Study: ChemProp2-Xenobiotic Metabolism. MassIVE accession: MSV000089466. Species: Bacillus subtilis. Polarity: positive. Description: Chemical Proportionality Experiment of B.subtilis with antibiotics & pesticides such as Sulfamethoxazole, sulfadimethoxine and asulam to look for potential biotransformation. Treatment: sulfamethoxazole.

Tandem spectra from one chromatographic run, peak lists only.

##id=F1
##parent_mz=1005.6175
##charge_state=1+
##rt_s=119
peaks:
(74.097, 66)
(147.186, 14)
(183.162, 100)
(184.166, 5)
(185.159, 47)
(292.228, 6)
(294.225, 6)
(401.292, 16)
(403.291, 38)
(405.288, 17)
//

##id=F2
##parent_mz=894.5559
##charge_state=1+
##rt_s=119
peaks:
(74.097, 82)
(147.186, 15)
(183.162, 100)
(185.159, 31)
(292.228, 8)
(294.225, 6)
(401.294, 16)
(403.291, 23)
(405.288, 5)
//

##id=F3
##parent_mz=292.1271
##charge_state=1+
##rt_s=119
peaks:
(74.097, 76)
(105.070, 7)
(109.037, 8)
(160.050, 4)
(161.053, 3)
(163.087, 2)
(178.084, 10)
(264.148, 8)
(292.125, 100)
//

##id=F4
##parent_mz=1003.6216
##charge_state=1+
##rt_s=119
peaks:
(74.097, 55)
(147.186, 15)
(183.162, 100)
(185.159, 28)
(219.234, 7)
(292.227, 6)
(294.225, 6)
(401.294, 29)
(403.292, 32)
(405.287, 4)
//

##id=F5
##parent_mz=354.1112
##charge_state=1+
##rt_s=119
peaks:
(72.082, 6)
(74.097, 28)
(86.097, 15)
(134.052, 6)
(139.087, 5)
(141.101, 6)
(186.020, 6)
(195.149, 20)
(197.130, 5)
(199.017, 9)
(215.047, 5)
(225.032, 6)
(242.084, 6)
(243.042, 7)
(261.053, 5)
(269.094, 36)
(283.073, 27)
(285.057, 7)
(285.089, 39)
(287.105, 89)
(301.083, 5)
(303.100, 21)
(310.123, 6)
(313.083, 24)
(331.055, 7)
(331.096, 100)
(344.088, 5)
(354.108, 6)
//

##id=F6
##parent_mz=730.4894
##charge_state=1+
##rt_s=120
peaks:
(74.097, 100)
(147.186, 13)
(183.162, 85)
(185.159, 16)
(292.228, 4)
//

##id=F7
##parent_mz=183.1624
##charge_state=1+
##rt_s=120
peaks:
(56.943, 4)
(57.071, 9)
(70.066, 5)
(72.938, 12)
(74.097, 100)
(86.097, 4)
(90.948, 8)
(113.964, 31)
(127.123, 4)
(131.974, 18)
(138.128, 4)
(141.959, 5)
(155.116, 6)
(155.975, 3)
(159.969, 10)
//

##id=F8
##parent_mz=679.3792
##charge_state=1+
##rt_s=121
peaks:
(74.097, 71)
(96.079, 9)
(132.055, 100)
(134.052, 20)
(147.186, 5)
(183.162, 26)
(185.160, 6)
(205.144, 18)
(241.121, 11)
(243.118, 6)
(350.188, 7)
(352.184, 8)
//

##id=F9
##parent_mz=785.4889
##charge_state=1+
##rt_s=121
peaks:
(74.097, 100)
(147.185, 16)
(183.162, 86)
(184.166, 3)
(185.159, 38)
(218.854, 10)
(292.229, 4)
(294.224, 3)
(401.293, 5)
(403.293, 9)
//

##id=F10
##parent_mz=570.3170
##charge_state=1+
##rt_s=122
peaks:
(74.097, 68)
(96.079, 14)
(132.055, 100)
(134.052, 24)
(183.162, 10)
(205.145, 8)
(241.121, 5)
(303.333, 7)
//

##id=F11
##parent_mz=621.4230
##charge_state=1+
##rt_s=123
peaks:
(74.097, 100)
(147.186, 9)
(183.162, 52)
(185.159, 13)
//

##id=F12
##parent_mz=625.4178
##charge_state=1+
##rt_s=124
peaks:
(74.097, 100)
(75.100, 4)
(147.186, 9)
(183.162, 24)
(185.159, 34)
//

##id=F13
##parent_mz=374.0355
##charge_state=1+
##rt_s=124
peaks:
(130.065, 78)
(209.001, 5)
(338.058, 6)
(356.069, 100)
(374.035, 42)
//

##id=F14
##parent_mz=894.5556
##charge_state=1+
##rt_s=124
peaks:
(74.097, 81)
(147.186, 17)
(183.162, 100)
(185.159, 33)
(292.228, 7)
(294.225, 5)
(401.294, 17)
(403.291, 24)
(405.289, 5)
//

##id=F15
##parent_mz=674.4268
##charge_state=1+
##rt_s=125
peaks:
(74.097, 100)
(147.186, 14)
(183.162, 75)
(185.159, 14)
//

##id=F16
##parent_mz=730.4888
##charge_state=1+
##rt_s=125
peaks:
(74.097, 100)
(147.185, 14)
(183.162, 84)
(185.159, 16)
(292.229, 4)
//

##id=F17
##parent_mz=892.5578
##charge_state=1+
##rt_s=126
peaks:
(74.097, 77)
(147.186, 14)
(183.163, 100)
(185.160, 17)
(221.025, 9)
(292.227, 11)
(297.728, 3)
(401.293, 21)
(403.292, 15)
(732.907, 4)
//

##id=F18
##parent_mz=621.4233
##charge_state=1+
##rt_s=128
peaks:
(74.097, 100)
(147.186, 9)
(183.162, 56)
(185.159, 15)
//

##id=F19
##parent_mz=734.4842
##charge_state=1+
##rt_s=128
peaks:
(74.097, 100)
(147.186, 13)
(183.162, 50)
(184.165, 4)
(185.159, 50)
(220.965, 5)
//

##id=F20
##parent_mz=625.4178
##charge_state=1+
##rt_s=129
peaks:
(74.097, 100)
(147.186, 10)
(183.162, 23)
(185.159, 36)
(303.332, 5)
(393.656, 4)
//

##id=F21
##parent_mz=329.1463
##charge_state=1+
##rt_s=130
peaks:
(57.071, 13)
(74.097, 100)
(75.100, 10)
//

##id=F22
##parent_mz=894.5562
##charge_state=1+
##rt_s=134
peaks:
(74.097, 78)
(147.186, 16)
(183.162, 100)
(185.159, 33)
(292.228, 6)
(294.226, 5)
(401.294, 15)
(403.291, 21)
(405.289, 4)
//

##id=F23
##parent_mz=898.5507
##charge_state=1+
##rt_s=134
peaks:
(74.097, 100)
(75.100, 3)
(147.185, 15)
(183.162, 65)
(185.159, 73)
(294.224, 6)
(296.220, 3)
(303.335, 5)
(403.291, 17)
(405.288, 14)
(407.286, 4)
//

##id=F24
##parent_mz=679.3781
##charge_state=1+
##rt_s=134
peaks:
(74.097, 72)
(96.079, 10)
(132.055, 100)
(134.052, 18)
(147.185, 5)
(183.162, 19)
(185.159, 9)
(205.144, 14)
(241.121, 13)
(243.118, 8)
(350.186, 7)
(352.184, 6)
//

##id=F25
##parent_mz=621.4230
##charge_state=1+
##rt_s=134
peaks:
(74.097, 100)
(147.186, 9)
(183.162, 51)
(185.159, 13)
//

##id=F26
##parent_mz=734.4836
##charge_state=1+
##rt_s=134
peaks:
(74.097, 100)
(147.186, 13)
(183.162, 52)
(185.159, 49)
(294.225, 3)
//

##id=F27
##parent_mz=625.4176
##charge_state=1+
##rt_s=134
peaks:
(74.097, 100)
(75.100, 3)
(147.186, 9)
(183.162, 27)
(185.159, 40)
//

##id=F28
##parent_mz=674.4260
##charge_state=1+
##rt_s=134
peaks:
(74.097, 100)
(147.186, 16)
(183.162, 88)
(185.159, 16)
(217.778, 11)
//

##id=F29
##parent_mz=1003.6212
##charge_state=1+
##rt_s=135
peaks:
(74.097, 61)
(147.185, 16)
(183.162, 100)
(185.159, 30)
(220.140, 6)
(292.229, 7)
(294.224, 4)
(401.294, 26)
(403.291, 34)
(405.285, 6)
//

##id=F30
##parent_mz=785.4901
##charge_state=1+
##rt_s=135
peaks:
(74.097, 100)
(147.186, 16)
(183.162, 93)
(185.159, 36)
(292.228, 5)
(294.225, 5)
(401.293, 5)
(403.291, 11)
//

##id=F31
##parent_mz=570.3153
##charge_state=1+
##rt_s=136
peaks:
(74.097, 71)
(96.079, 15)
(132.055, 100)
(134.052, 26)
(134.063, 4)
(155.903, 3)
(183.162, 10)
(205.145, 11)
(241.122, 5)
(243.118, 7)
//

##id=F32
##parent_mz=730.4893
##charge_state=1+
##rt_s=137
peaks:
(74.097, 100)
(147.186, 13)
(183.162, 85)
(185.159, 16)
(292.228, 4)
//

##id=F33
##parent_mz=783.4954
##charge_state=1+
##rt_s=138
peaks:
(74.097, 97)
(147.186, 16)
(183.162, 100)
(185.159, 17)
(292.226, 6)
(401.295, 9)
(403.289, 7)
//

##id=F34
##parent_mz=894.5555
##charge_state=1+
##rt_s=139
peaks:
(74.097, 84)
(147.186, 17)
(183.162, 100)
(185.159, 31)
(292.228, 5)
(294.225, 5)
(401.294, 13)
(403.291, 20)
(405.289, 4)
//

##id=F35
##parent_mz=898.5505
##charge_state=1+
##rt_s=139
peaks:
(74.097, 100)
(75.100, 5)
(147.186, 18)
(183.162, 77)
(184.165, 7)
(185.159, 82)
(186.162, 5)
(294.226, 10)
(401.292, 4)
(403.292, 21)
(404.293, 3)
(405.288, 22)
(407.287, 4)
//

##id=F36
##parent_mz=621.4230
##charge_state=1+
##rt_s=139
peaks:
(74.097, 100)
(147.186, 8)
(183.162, 49)
(185.159, 12)
//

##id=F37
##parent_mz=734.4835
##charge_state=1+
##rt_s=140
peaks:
(74.097, 100)
(147.186, 14)
(183.162, 48)
(184.166, 3)
(185.159, 48)
(294.225, 3)
//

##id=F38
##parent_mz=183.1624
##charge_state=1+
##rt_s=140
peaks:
(56.943, 6)
(57.071, 10)
(72.938, 16)
(74.097, 100)
(90.948, 8)
(113.964, 39)
(131.974, 22)
(141.958, 6)
(155.117, 4)
(155.975, 4)
(159.969, 12)
//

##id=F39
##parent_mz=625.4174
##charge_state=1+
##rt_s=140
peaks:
(74.097, 100)
(75.100, 4)
(147.186, 10)
(183.162, 24)
(185.159, 35)
//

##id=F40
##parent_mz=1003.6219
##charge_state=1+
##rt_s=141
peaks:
(74.097, 65)
(147.186, 15)
(183.162, 100)
(185.159, 28)
(292.227, 8)
(294.224, 6)
(303.330, 4)
(401.294, 29)
(403.291, 33)
(405.288, 7)
//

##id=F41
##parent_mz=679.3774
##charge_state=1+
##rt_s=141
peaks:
(74.097, 65)
(96.079, 9)
(132.055, 100)
(134.052, 18)
(147.186, 4)
(183.163, 27)
(184.166, 3)
(185.160, 7)
(205.145, 14)
(207.141, 3)
(220.874, 4)
(241.121, 15)
(243.117, 5)
(350.188, 5)
(352.185, 10)
//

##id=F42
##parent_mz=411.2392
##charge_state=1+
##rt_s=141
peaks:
(57.070, 13)
(74.097, 100)
(92.120, 5)
(165.103, 5)
(193.098, 10)
(231.110, 13)
//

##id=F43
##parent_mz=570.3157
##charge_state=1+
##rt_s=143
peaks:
(74.097, 72)
(96.079, 13)
(132.055, 100)
(134.052, 23)
(183.162, 11)
(205.144, 8)
(241.120, 6)
(243.119, 4)
(552.983, 3)
//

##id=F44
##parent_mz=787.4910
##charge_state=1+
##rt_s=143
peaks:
(74.097, 100)
(132.055, 6)
(147.185, 18)
(183.162, 71)
(184.166, 5)
(185.159, 49)
(291.778, 4)
(294.224, 9)
(403.289, 8)
(405.288, 6)
//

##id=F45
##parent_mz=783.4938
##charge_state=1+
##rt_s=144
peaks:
(74.097, 94)
(147.186, 15)
(183.162, 100)
(185.159, 15)
(292.228, 8)
(401.294, 10)
(403.290, 8)
//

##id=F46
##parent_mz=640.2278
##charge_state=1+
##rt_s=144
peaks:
(74.097, 100)
(144.957, 5)
(181.918, 4)
(183.162, 10)
(218.218, 4)
(218.269, 23)
(303.328, 7)
(329.314, 4)
(527.800, 4)
//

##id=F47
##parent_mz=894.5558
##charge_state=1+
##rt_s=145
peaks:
(74.097, 84)
(147.186, 18)
(183.162, 100)
(185.159, 33)
(292.228, 6)
(294.225, 5)
(401.294, 18)
(403.291, 24)
(405.289, 5)
//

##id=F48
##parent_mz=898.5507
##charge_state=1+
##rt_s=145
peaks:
(74.097, 100)
(75.100, 4)
(147.186, 19)
(183.162, 78)
(184.166, 5)
(185.159, 66)
(186.162, 5)
(294.225, 7)
(401.293, 4)
(403.291, 24)
(405.288, 23)
//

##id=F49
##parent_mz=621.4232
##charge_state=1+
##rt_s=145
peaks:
(74.097, 100)
(147.186, 9)
(183.162, 51)
(185.159, 12)
//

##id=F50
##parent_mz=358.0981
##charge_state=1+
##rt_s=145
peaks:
(74.097, 10)
(84.081, 4)
(86.097, 9)
(154.159, 5)
(181.170, 10)
(221.998, 5)
(243.043, 22)
(257.058, 5)
(281.094, 5)
(285.123, 5)
(289.076, 25)
(299.105, 54)
(317.072, 18)
(322.120, 3)
(335.082, 100)
(353.094, 8)
(358.097, 7)
//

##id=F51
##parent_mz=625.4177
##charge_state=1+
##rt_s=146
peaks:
(74.097, 100)
(147.186, 8)
(183.162, 25)
(185.159, 38)
//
